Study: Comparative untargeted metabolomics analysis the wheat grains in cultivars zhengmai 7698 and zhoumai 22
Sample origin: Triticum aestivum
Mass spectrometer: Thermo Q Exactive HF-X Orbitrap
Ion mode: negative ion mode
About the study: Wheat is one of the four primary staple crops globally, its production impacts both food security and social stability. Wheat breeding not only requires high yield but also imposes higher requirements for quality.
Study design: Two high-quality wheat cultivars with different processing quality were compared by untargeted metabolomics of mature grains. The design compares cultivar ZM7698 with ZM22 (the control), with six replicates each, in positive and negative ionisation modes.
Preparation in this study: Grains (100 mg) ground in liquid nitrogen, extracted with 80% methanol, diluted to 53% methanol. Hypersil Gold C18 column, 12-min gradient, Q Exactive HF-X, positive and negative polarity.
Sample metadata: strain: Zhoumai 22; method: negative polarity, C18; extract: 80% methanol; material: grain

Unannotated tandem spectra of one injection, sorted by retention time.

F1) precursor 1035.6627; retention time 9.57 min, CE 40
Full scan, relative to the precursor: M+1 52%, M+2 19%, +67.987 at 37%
MZ	rel_int
74.904	7
78.958	9
224.071	7
255.233	90
301.007	21
480.310	100
540.340	17
607.758	6
718.224	7
776.435	6

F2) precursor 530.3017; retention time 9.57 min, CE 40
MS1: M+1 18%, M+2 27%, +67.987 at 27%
MZ	rel_int
78.958	10
168.043	5
224.071	7
255.233	89
300.966	10
301.010	16
305.252	7
480.309	100

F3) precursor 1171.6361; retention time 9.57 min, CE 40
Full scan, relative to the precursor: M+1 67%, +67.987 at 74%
MZ	rel_int
112.984	100
180.974	14
300.989	43
327.389	7
501.662	7
559.613	8
878.024	8

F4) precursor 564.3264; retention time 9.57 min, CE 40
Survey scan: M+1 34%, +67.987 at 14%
MZ	rel_int
78.958	12
213.750	14
213.776	28
224.072	6
253.096	5
279.233	85
281.249	24
282.252	37
301.010	5
504.310	100

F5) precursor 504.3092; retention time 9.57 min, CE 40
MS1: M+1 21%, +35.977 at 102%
MZ	rel_int
78.958	15
224.069	7
279.233	100
301.000	15
504.310	59

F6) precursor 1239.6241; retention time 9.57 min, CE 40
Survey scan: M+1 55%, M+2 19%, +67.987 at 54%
MZ	rel_int
102.043	9
112.984	100
180.971	16
181.856	11
248.961	20
300.975	49
301.031	21
713.170	14
731.678	10
881.914	12

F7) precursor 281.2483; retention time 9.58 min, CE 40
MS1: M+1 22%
MZ	rel_int
214.896	3
240.989	1
261.000	1
281.249	100

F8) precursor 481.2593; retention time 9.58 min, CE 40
MZ	rel_int
78.958	18
224.069	8
255.233	48
256.236	100

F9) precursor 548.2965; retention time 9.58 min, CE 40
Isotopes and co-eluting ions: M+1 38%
MZ	rel_int
78.958	14
224.072	9
255.233	100
301.003	11
480.309	82
548.297	6

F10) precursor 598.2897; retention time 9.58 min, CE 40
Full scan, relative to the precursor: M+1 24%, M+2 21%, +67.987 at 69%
MZ	rel_int
102.956	92
138.146	10
144.999	10
184.173	9
214.023	57
214.049	100
300.977	35
327.045	10

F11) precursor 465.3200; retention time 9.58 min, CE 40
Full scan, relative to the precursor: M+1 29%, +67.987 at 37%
MZ	rel_int
209.194	7
213.965	5
213.992	8
214.025	36
214.058	8
214.085	5
301.002	14
337.188	6
364.292	5
397.332	100

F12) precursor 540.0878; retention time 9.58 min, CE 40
MZ	rel_int
78.958	14
224.072	8
255.233	100
300.999	22
480.310	70

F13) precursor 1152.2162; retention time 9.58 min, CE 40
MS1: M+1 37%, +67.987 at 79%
MZ	rel_int
112.985	40
156.117	19
195.000	21
300.942	25
301.001	100
504.475	21
548.208	20
712.219	20
729.258	23
1075.777	24

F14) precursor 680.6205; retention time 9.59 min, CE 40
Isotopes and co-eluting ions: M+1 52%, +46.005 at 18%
MZ	rel_int
193.048	8
223.207	9
253.218	9
300.962	22
301.003	83
337.347	37
383.358	19
680.621	100

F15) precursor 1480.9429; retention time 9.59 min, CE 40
MZ	rel_int
255.233	80
279.232	24
300.999	100
444.283	9
480.311	89
540.329	10
543.564	9
692.145	9
714.748	21
937.730	10

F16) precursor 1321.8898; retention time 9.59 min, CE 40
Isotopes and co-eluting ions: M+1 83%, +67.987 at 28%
MZ	rel_int
214.119	100
214.145	87
255.232	43
279.232	50
300.972	27
301.012	24
480.310	44
506.851	14
766.540	50
901.500	14

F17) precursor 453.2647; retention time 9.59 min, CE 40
MZ	rel_int
112.985	94
123.044	4
135.044	4
179.035	9
180.972	20
205.050	5
206.058	28
214.128	6
248.960	34
453.265	100

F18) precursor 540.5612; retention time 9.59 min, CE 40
MZ	rel_int
78.958	10
214.195	11
224.069	6
255.233	86
480.309	100

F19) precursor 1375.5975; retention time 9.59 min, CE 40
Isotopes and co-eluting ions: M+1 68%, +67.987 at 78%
MZ	rel_int
112.064	20
112.984	98
180.972	25
247.294	22
248.959	88
300.984	100
316.947	30
469.472	23
560.536	24
1121.244	23

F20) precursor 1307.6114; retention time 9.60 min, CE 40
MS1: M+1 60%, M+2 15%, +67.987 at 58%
MZ	rel_int
112.984	80
180.973	16
248.959	43
300.953	20
301.000	100
316.947	17
386.863	11
520.305	18
714.283	10
714.488	15

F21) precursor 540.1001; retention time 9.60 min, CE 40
MZ	rel_int
78.958	9
224.069	10
255.233	100
300.981	7
480.310	83

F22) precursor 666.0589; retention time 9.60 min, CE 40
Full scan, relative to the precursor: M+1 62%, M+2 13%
MZ	rel_int
54.034	9
102.956	10
184.042	14
206.027	10
300.983	62
666.058	100

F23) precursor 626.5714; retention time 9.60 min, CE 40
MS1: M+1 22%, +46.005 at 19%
MZ	rel_int
115.921	21
213.879	10
213.906	30
213.926	52
213.947	32
213.974	12
281.290	20
301.003	33
327.292	11
626.573	100

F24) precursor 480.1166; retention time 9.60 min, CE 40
MZ	rel_int
78.958	12
224.069	8
255.233	100

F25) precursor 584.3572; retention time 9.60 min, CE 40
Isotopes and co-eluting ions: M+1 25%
MZ	rel_int
76.011	10
89.023	100
146.961	11
174.956	15
248.935	8
300.970	12
301.009	15
480.319	13

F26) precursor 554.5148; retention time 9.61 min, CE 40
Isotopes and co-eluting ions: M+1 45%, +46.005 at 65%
MZ	rel_int
254.253	10
255.233	18
267.233	19
280.267	7
296.259	18
298.280	18
300.972	16
301.015	11
310.280	13
554.516	100

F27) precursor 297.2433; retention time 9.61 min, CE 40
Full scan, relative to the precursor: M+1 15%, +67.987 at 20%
MZ	rel_int
71.050	7
149.011	11
160.977	5
251.241	5
253.253	20
256.988	8
264.988	5
276.993	6
279.237	4
297.243	100

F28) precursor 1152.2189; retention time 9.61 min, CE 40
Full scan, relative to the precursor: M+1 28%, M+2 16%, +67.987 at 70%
MZ	rel_int
92.124	24
112.986	100
300.979	58
301.014	47
386.140	27
412.007	30

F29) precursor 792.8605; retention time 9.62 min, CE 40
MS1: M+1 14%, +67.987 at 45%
MZ	rel_int
62.443	16
62.829	9
71.638	9
213.691	100
213.717	63
300.996	46

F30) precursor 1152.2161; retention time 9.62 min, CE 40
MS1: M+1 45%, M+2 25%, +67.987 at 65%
MZ	rel_int
112.985	25
213.975	37
214.001	100
300.998	38
399.789	9
435.432	10
515.204	9
691.382	9
708.971	10
1071.887	10

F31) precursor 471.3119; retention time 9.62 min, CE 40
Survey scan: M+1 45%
MZ	rel_int
109.065	26
127.953	4
300.991	32
335.712	4
355.305	18
383.337	9
409.316	4
427.322	36
444.279	4
471.311	100

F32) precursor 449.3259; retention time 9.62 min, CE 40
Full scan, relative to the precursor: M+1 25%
MZ	rel_int
59.066	5
136.009	5
174.956	7
255.236	6
266.785	5
300.971	35
301.016	25
335.332	26
381.337	100
449.326	36

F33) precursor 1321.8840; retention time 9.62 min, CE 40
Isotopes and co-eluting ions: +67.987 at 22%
MZ	rel_int
255.233	32
279.233	29
300.943	35
301.003	100
381.337	17
446.808	19
480.310	30
714.501	29
766.547	41
896.098	18

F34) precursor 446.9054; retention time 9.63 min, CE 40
MZ	rel_int
116.071	49
146.960	46
174.955	100
214.093	25
242.943	47
279.237	8
301.003	7
310.936	6
378.302	43
379.307	4

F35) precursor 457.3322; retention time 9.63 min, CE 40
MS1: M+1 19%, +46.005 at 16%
MZ	rel_int
111.045	9
113.060	6
164.844	5
227.145	9
241.054	5
301.001	29
406.294	12
421.312	70
439.329	13
457.336	100

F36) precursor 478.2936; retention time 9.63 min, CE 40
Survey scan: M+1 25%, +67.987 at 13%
MZ	rel_int
78.959	15
152.997	6
183.122	6
196.040	9
279.721	5
281.249	100
290.331	5
300.990	17
382.052	5
478.295	56

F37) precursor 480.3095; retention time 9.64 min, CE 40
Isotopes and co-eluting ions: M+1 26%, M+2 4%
MZ	rel_int
78.958	10
224.069	7
255.233	100
480.309	55

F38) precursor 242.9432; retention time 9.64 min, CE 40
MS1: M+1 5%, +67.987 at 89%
MZ	rel_int
118.965	15
146.960	69
174.955	100

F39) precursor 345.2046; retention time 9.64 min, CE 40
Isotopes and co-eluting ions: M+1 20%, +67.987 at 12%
MZ	rel_int
277.185	5
277.217	100
300.994	29
345.205	51

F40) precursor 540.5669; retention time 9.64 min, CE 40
MZ	rel_int
78.958	7
224.070	6
255.233	81
480.309	100

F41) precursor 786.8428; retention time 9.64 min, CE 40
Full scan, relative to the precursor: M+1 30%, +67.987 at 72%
MZ	rel_int
91.938	16
112.105	15
195.100	16
202.152	16
279.334	16
300.967	70
301.010	100
713.693	33
775.881	17

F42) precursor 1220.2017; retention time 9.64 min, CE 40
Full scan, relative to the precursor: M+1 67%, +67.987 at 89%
MZ	rel_int
110.931	14
112.984	16
214.187	100
214.213	85
300.988	54
467.067	13
1017.792	14

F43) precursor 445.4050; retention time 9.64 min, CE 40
MZ	rel_int
81.034	26
104.953	65
112.986	20
123.045	53
216.069	100
240.931	21
241.221	42
281.248	69
300.984	37
377.217	19

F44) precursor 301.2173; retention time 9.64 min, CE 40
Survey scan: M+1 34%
MZ	rel_int
112.985	3
128.996	3
136.932	4
164.927	10
197.005	4
216.040	3
216.073	8
240.991	3
281.008	4
301.217	100

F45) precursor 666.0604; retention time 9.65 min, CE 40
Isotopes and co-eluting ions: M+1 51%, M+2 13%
MZ	rel_int
50.913	16
81.916	13
184.042	26
226.028	15
293.931	14
300.996	72
397.924	13
453.255	14
638.940	14
666.058	100

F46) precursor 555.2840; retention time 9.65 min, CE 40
MZ	rel_int
80.964	33
94.980	10
219.753	27
225.010	10
255.235	13
267.238	13
296.261	11
298.278	12
310.279	12
555.284	100

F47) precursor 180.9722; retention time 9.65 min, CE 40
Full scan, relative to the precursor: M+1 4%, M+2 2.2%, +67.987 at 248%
MZ	rel_int
112.985	100

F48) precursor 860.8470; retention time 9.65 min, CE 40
MZ	rel_int
78.958	35
152.996	13
241.014	13
279.235	16
281.251	18
282.255	14
300.990	100
369.892	10
711.200	28
786.956	10

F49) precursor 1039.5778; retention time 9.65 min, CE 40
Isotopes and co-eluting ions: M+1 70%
MZ	rel_int
175.077	8
190.102	15
224.771	8
247.173	16
291.164	24
300.994	100
656.348	7
717.453	10
717.600	18
1039.580	74

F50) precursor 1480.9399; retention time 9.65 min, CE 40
MZ	rel_int
255.233	81
279.233	29
300.999	100
365.365	14
480.308	76
506.955	13
540.334	15
689.894	13
710.788	20
710.914	17

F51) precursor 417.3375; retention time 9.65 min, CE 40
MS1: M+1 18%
MZ	rel_int
108.021	4
153.011	3
256.781	3
262.111	3
301.002	10
301.673	3
331.268	5
389.348	5
399.332	8
417.338	100

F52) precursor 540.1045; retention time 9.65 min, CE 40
MZ	rel_int
78.958	9
224.073	5
255.233	73
480.310	100

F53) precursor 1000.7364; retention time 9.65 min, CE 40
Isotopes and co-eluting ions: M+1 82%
MZ	rel_int
209.796	9
279.233	100
300.989	67
339.159	9
709.885	14
710.002	11
1000.737	55

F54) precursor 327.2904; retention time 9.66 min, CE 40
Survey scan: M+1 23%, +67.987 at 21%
MZ	rel_int
102.949	7
146.939	7
190.930	6
215.212	10
215.238	22
247.002	3
300.978	7
306.986	3
308.241	3
327.291	100

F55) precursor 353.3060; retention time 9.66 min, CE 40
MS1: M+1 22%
MZ	rel_int
96.960	14
120.962	6
148.956	24
215.218	18
216.946	12
285.911	5
300.986	24
301.023	7
335.302	10
353.310	100

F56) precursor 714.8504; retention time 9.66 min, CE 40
MZ	rel_int
78.958	31
152.995	33
255.233	100
279.233	18
300.991	9

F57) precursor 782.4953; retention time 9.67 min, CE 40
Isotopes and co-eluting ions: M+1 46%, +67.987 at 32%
MZ	rel_int
78.958	19
152.996	22
157.898	9
214.167	47
214.193	100
255.234	58
279.236	38
300.979	34
509.528	11
714.525	28

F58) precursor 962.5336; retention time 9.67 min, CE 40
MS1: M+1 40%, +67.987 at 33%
MZ	rel_int
144.894	14
183.041	11
301.001	100
466.343	12
537.485	13
615.127	12
705.917	11
710.840	25
800.184	12

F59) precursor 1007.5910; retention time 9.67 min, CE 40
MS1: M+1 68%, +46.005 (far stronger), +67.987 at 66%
MZ	rel_int
79.062	26
161.051	28
279.236	80
300.975	100
301.032	49
312.110	28
532.359	27
584.725	31
608.766	29
855.024	32

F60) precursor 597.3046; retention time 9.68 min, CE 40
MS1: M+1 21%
MZ	rel_int
78.958	29
96.969	6
152.995	66
223.004	9
241.015	15
281.249	47
300.966	9
301.007	23
315.051	8
597.305	100

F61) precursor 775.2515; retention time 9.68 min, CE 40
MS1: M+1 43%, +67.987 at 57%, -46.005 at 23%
MZ	rel_int
62.552	30
62.555	12
71.429	12
237.571	12
300.998	100
538.064	15
711.140	38

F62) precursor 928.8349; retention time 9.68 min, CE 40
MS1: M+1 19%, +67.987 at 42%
MZ	rel_int
214.912	100
295.835	7
300.994	27
452.680	7
496.433	7
717.556	7
786.271	7
839.477	8

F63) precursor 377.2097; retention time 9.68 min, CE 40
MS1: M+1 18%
MZ	rel_int
104.953	42
112.986	5
152.997	14
161.952	4
172.942	5
240.933	7
241.217	100
300.996	31
377.210	20

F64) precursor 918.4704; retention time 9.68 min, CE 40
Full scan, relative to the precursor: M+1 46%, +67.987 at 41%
MZ	rel_int
132.138	43
224.934	47
240.731	47
281.119	44
300.966	72
301.006	100
462.144	54
863.919	48

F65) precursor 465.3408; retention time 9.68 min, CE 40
MZ	rel_int
122.941	5
146.924	6
213.979	8
214.018	26
214.057	16
214.089	5
301.002	5
337.188	14
397.336	7
465.341	100

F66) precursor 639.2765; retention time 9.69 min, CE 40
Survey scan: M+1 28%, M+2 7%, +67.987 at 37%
MZ	rel_int
78.958	24
96.969	12
152.995	40
217.136	15
217.162	27
241.014	18
255.232	50
300.972	7
301.008	11
571.288	100

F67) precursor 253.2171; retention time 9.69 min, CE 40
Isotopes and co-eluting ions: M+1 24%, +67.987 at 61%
MZ	rel_int
116.995	1
232.987	1
253.217	100

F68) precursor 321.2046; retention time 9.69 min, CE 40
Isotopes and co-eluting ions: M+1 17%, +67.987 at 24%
MZ	rel_int
253.217	100
321.205	53

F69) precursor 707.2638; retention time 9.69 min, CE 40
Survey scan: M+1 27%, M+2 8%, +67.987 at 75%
MZ	rel_int
51.998	6
69.068	5
104.858	7
156.878	6
214.101	100
289.195	6
300.991	29
319.373	7
361.297	6
571.293	13

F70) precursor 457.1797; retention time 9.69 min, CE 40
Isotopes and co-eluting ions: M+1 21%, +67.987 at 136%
MZ	rel_int
109.065	13
112.984	100
180.974	8
232.841	6
235.081	7
253.217	79
294.958	6
300.997	38
321.204	98
421.318	9

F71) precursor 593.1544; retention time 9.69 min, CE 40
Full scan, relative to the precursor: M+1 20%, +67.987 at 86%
MZ	rel_int
112.984	100
113.078	8
180.974	16
215.089	74
215.114	17
248.964	20
253.217	42
300.993	26
321.206	48
410.858	9

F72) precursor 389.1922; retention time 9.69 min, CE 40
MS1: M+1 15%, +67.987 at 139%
MZ	rel_int
57.933	7
68.087	7
112.985	67
214.765	38
214.797	11
225.016	7
253.218	82
300.984	10
321.205	100

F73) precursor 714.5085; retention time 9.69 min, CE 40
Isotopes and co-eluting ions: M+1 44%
MZ	rel_int
78.958	32
152.995	33
255.233	100
279.233	17
300.973	5
714.508	63

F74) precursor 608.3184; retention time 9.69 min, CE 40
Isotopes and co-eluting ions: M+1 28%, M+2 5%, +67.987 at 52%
MZ	rel_int
58.928	5
112.984	100
207.943	5
300.988	35

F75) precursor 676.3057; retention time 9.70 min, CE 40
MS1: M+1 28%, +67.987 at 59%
MZ	rel_int
112.984	100
122.037	8
180.974	18
232.164	10
301.004	41
325.043	10

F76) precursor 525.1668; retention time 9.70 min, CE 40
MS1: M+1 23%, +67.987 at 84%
MZ	rel_int
53.946	4
112.984	100
180.974	8
253.217	43
300.994	9
321.205	55
389.195	5
481.001	6

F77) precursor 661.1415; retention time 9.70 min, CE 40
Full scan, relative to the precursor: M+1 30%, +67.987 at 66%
MZ	rel_int
66.974	14
78.958	16
112.985	33
152.976	17
300.966	36
301.008	100
402.914	18

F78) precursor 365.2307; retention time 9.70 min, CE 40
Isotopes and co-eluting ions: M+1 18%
MZ	rel_int
89.024	5
132.981	10
160.978	17
228.968	7
228.993	5
251.238	22
297.244	100
300.992	30
344.998	5
365.230	30

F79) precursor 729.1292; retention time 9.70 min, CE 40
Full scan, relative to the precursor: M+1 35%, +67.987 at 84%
MZ	rel_int
56.948	42
112.985	75
255.235	49
279.236	100
300.964	90
301.019	89
513.375	49

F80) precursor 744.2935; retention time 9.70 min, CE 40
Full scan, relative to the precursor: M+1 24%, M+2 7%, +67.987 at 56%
MZ	rel_int
112.986	53
150.978	13
152.082	14
281.251	28
301.006	100
526.159	18
710.230	39

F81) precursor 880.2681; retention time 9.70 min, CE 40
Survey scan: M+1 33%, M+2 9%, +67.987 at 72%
MZ	rel_int
71.037	18
73.052	16
112.986	18
159.170	18
245.941	16
301.000	100
406.799	18
710.265	25

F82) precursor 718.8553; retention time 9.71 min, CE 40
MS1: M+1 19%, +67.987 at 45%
MZ	rel_int
53.927	16
89.992	18
171.105	24
279.235	18
300.988	100
302.685	17
672.936	20

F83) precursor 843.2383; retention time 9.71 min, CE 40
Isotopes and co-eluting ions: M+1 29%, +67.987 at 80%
MZ	rel_int
59.013	16
132.068	13
300.980	100
301.022	27
710.675	27

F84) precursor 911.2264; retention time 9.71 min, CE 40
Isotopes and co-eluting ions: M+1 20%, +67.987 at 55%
MZ	rel_int
300.964	57
301.008	100
354.874	20
437.321	23
711.112	44
711.239	33
771.884	25

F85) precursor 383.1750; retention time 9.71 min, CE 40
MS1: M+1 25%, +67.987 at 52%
MZ	rel_int
110.975	39
118.965	12
160.976	16
178.949	6
178.965	19
217.906	13
253.220	5
300.993	5
353.171	10
383.176	100

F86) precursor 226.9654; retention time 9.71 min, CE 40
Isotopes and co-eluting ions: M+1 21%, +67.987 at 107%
MZ	rel_int
102.988	11
114.988	15
130.983	76
142.993	13
158.978	100
163.000	7
178.994	13
181.072	6
206.989	8
217.896	7

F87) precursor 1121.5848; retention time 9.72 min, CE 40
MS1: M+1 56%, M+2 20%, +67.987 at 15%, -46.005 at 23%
MZ	rel_int
90.917	25
112.985	49
123.929	26
153.938	23
300.971	100
301.013	56
646.175	30
710.462	44

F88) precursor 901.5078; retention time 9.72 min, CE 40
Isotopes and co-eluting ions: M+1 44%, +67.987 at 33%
MZ	rel_int
300.968	66
301.010	100
531.083	27
710.957	37

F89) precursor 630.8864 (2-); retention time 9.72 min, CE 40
MZ	rel_int
105.281	9
109.574	8
152.995	50
227.545	10
279.234	100
300.983	61
403.065	10
710.069	13
792.894	11

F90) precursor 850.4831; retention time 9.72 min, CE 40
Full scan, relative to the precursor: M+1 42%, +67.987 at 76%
MZ	rel_int
108.101	14
214.996	64
215.022	100
300.989	52

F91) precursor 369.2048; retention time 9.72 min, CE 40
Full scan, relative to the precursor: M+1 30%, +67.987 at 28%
MZ	rel_int
164.927	4
214.985	6
215.011	5
301.217	100
369.204	57

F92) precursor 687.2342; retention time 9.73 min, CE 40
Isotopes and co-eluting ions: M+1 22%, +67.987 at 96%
MZ	rel_int
78.958	15
112.985	20
216.224	100
255.236	26
278.247	13
279.237	28
300.987	41
363.366	13
483.215	28
483.284	27

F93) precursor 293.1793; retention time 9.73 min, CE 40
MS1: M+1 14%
MZ	rel_int
89.023	33
89.102	3
96.959	68
156.998	5
157.011	23
185.004	3
224.998	3
252.993	6
272.997	4
293.180	100

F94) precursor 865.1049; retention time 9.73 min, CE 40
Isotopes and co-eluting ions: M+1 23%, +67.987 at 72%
MZ	rel_int
68.066	16
300.981	100
438.954	15
523.977	16
710.121	30
772.479	15

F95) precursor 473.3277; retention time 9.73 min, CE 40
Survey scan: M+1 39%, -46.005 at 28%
MZ	rel_int
167.800	22
203.109	22
213.952	100
213.992	80
214.026	23
255.256	23
279.237	76
300.975	25
411.332	41
429.341	97

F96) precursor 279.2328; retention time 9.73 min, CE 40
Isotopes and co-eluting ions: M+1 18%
MZ	rel_int
279.163	1
279.185	3
279.200	4
279.233	100

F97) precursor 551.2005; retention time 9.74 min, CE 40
MZ	rel_int
78.958	12
152.995	35
215.970	11
227.036	4
255.233	100
279.233	33
415.226	21
483.210	8
483.275	99

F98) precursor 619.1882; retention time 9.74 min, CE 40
MZ	rel_int
112.986	44
152.997	43
207.263	15
255.234	82
279.232	73
300.971	17
301.005	33
415.231	45
483.213	31
483.281	100

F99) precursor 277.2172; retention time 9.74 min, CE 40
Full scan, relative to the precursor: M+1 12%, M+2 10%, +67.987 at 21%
MZ	rel_int
59.013	2
102.929	1
140.995	2
190.847	2
192.992	4
209.004	2
228.991	4
236.999	3
256.986	2
277.217	100

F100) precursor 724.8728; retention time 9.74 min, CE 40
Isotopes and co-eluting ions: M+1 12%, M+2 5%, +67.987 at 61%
MZ	rel_int
112.986	30
159.164	17
300.990	100
338.933	17
711.500	28

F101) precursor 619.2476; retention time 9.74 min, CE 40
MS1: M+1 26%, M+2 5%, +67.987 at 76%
MZ	rel_int
78.958	18
112.986	32
152.997	33
255.233	87
279.233	81
300.980	31
415.231	38
483.152	13
483.214	21
483.276	100

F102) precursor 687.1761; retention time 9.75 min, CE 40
MZ	rel_int
112.986	28
152.997	22
213.750	47
213.776	100
255.231	48
279.237	36
301.002	40
483.215	23
483.279	49
643.158	11

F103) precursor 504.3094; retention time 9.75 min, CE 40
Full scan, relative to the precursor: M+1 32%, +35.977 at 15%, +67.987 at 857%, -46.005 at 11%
MZ	rel_int
78.958	16
152.995	5
224.071	5
279.233	100
300.971	11
301.014	8
307.268	8
504.310	60

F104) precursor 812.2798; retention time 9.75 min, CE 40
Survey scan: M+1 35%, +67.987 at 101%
MZ	rel_int
95.971	11
122.841	13
151.815	12
300.984	100
710.329	20
710.446	23
714.062	13

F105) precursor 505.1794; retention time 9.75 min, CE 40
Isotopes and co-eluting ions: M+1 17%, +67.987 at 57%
MZ	rel_int
78.958	19
112.986	34
164.928	16
174.957	13
227.034	13
279.238	21
280.236	37
300.997	68
301.217	100
369.204	89

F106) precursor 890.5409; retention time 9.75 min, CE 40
MZ	rel_int
293.217	35
300.932	24
300.992	100
360.877	24
398.172	25
515.129	25
630.075	25
710.634	23

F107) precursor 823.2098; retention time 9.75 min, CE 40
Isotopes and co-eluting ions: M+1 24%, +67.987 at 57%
MZ	rel_int
59.018	13
86.880	13
185.128	13
255.235	17
300.998	100
709.509	22

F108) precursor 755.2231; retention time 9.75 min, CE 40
MZ	rel_int
77.876	9
78.958	56
112.985	19
152.995	69
255.236	21
279.233	100
280.241	15
300.991	48
483.278	22
710.245	15

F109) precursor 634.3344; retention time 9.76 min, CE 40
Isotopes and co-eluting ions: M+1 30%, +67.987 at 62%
MZ	rel_int
98.122	21
112.986	80
150.035	18
285.741	19
300.966	34
301.007	100
366.239	19
383.827	21
456.870	21
495.236	21

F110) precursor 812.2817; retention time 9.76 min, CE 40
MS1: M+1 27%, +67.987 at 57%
MZ	rel_int
83.937	5
132.047	6
181.945	7
213.927	12
213.952	100
300.977	25

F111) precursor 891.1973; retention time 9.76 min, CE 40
MZ	rel_int
66.922	64
159.118	61
180.043	65
213.191	76
300.977	100
304.300	63

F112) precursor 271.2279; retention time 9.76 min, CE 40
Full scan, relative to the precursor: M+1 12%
MZ	rel_int
187.001	3
202.995	4
204.991	5
223.002	5
225.222	45
250.995	6
271.228	100

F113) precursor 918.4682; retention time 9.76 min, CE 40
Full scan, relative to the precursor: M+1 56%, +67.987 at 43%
MZ	rel_int
128.973	13
217.070	100
286.058	12
300.981	26
330.879	13
482.059	14
485.977	14

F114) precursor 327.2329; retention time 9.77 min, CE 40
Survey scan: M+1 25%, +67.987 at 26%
MZ	rel_int
59.013	9
146.939	2
191.181	2
229.196	7
283.243	44
300.999	5
327.233	100

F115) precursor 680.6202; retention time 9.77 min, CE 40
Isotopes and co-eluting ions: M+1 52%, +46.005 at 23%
MZ	rel_int
73.029	4
223.209	7
253.220	8
300.996	12
337.348	36
365.347	4
382.371	5
383.354	18
408.876	4
680.621	100

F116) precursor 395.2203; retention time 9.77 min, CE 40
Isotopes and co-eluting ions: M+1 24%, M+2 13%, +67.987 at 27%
MZ	rel_int
59.013	12
102.949	11
146.939	8
190.928	18
214.108	43
214.134	15
283.244	33
300.987	16
327.233	100
395.221	86

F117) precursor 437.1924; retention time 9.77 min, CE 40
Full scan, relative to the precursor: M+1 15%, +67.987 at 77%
MZ	rel_int
66.963	7
112.986	23
129.946	7
164.928	25
174.956	9
301.002	64
301.217	100
369.205	99
386.784	8
397.006	8

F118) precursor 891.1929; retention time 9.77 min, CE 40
MZ	rel_int
86.013	32
140.120	37
293.220	37
300.967	100
301.020	62
427.820	41
709.349	45
709.553	48
